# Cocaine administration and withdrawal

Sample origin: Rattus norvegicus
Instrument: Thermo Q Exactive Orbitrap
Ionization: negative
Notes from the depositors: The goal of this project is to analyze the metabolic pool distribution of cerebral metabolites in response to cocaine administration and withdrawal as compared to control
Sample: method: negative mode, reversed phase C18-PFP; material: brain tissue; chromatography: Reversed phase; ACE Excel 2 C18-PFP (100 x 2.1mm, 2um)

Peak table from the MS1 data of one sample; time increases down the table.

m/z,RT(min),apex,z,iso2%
591.3,2.21,7.6e3,-,-
779.5,2.21,7.1e3,1,-
679.7,2.21,6.0e3,-,-
581.4,2.21,6.0e3,-,-
954.3,2.22,8.4e3,-,-
661.2,2.22,7.5e3,-,-
694.4,2.22,7.3e3,-,-
276.1,2.22,7.3e3,-,-
655.2,2.22,7.1e3,-,-
976.0,2.22,6.0e3,-,-
850.6,2.23,3.1e4,1,-
288.1,2.23,2.4e4,-,-
830.2,2.23,2.0e4,-,-
297.2,2.23,1.5e4,-,-
904.8,2.23,6.8e3,-,-
602.4,2.24,6.0e3,-,-
416.1,2.25,3.4e4,-,-
396.2,2.25,1.5e4,1,-
732.5,2.25,1.3e4,1,-
582.3,2.25,9.4e3,1,-
735.2,2.25,9.3e3,1,-
762.4,2.25,6.7e3,-,-
584.2,2.25,6.5e3,-,-
363.2,2.25,6.5e3,-,-
893.1,2.25,6.5e3,-,-
392.2,2.25,6.4e3,-,-
732.0,2.26,1.7e4,1,-
651.2,2.26,1.4e4,-,-
712.3,2.26,1.3e4,-,-
763.6,2.26,1.2e4,-,-
414.0,2.26,8.8e3,-,-
822.2,2.26,8.3e3,-,-
574.2,2.26,7.3e3,-,-
715.3,2.26,6.7e3,1,-
367.1,2.27,1.3e4,1,19
783.2,2.27,1.2e4,-,-
717.0,2.27,7.1e3,-,-
455.2,2.27,1.6e4,1,20
608.1,2.27,1.4e4,1,-
607.3,2.27,9.5e3,-,-
606.2,2.27,6.0e3,-,-
282.2,2.28,2.1e4,-,-
702.6,2.28,1.8e4,-,-
271.2,2.28,9.6e3,-,-
411.2,2.28,7.9e3,-,-
521.1,2.28,6.8e3,1,-
352.2,2.28,6.4e3,-,-
172.1,2.29,2.9e4,-,-
192.0,2.29,2.3e4,-,-
712.6,2.29,2.2e4,1,-
745.2,2.29,1.6e4,-,-
500.1,2.29,1.3e4,-,-
868.4,2.29,8.3e3,1,-
863.2,2.29,7.6e3,-,-
423.1,2.30,4.1e4,1,16
176.0,2.30,3.8e4,1,7
803.0,2.30,2.6e4,-,-
450.2,2.30,2.0e4,1,-
784.1,2.30,1.6e4,1,23
806.2,2.30,1.0e4,-,-
580.2,2.30,7.9e3,-,-
445.1,2.30,7.4e3,-,-
815.5,2.31,3.7e4,1,16
384.2,2.31,9.7e3,1,-
827.3,2.31,8.6e3,1,-
826.2,2.31,6.1e3,-,-
389.1,2.32,1.3e4,-,-
912.1,2.32,7.5e3,1,-
234.0,2.32,6.5e3,-,-
596.2,2.33,1.4e4,-,-
299.1,2.33,1.2e4,-,-
550.2,2.33,9.7e3,-,-
841.6,2.34,2.1e4,-,-
658.0,2.34,7.1e3,-,-
506.1,2.34,6.5e3,-,-
358.0,2.35,2.0e4,-,-
618.3,2.35,1.6e4,-,-
616.9,2.35,1.4e4,-,-
373.1,2.35,8.3e3,-,-
398.2,2.35,8.2e3,-,-
253.2,2.35,8.2e3,-,-
376.2,2.35,6.6e3,-,-
871.6,2.35,6.5e3,-,-
258.1,2.35,3.0e4,1,-
233.1,2.35,1.0e4,-,-
388.2,2.35,6.0e3,-,-
972.0,2.36,7.7e3,1,-
221.2,2.37,6.9e3,-,-
707.2,2.37,6.0e3,-,-
718.6,2.38,1.5e4,-,-
394.2,2.38,8.6e3,1,-
767.0,2.38,7.6e3,-,-
122.0,2.39,3.7e4,1,-
248.0,2.39,2.5e4,-,-
718.1,2.39,1.5e4,-,-
330.2,2.39,1.0e4,-,-
272.1,2.39,9.7e3,1,-
468.2,2.39,7.9e3,1,-
389.2,2.39,3.5e4,1,-
765.6,2.39,2.2e4,-,-
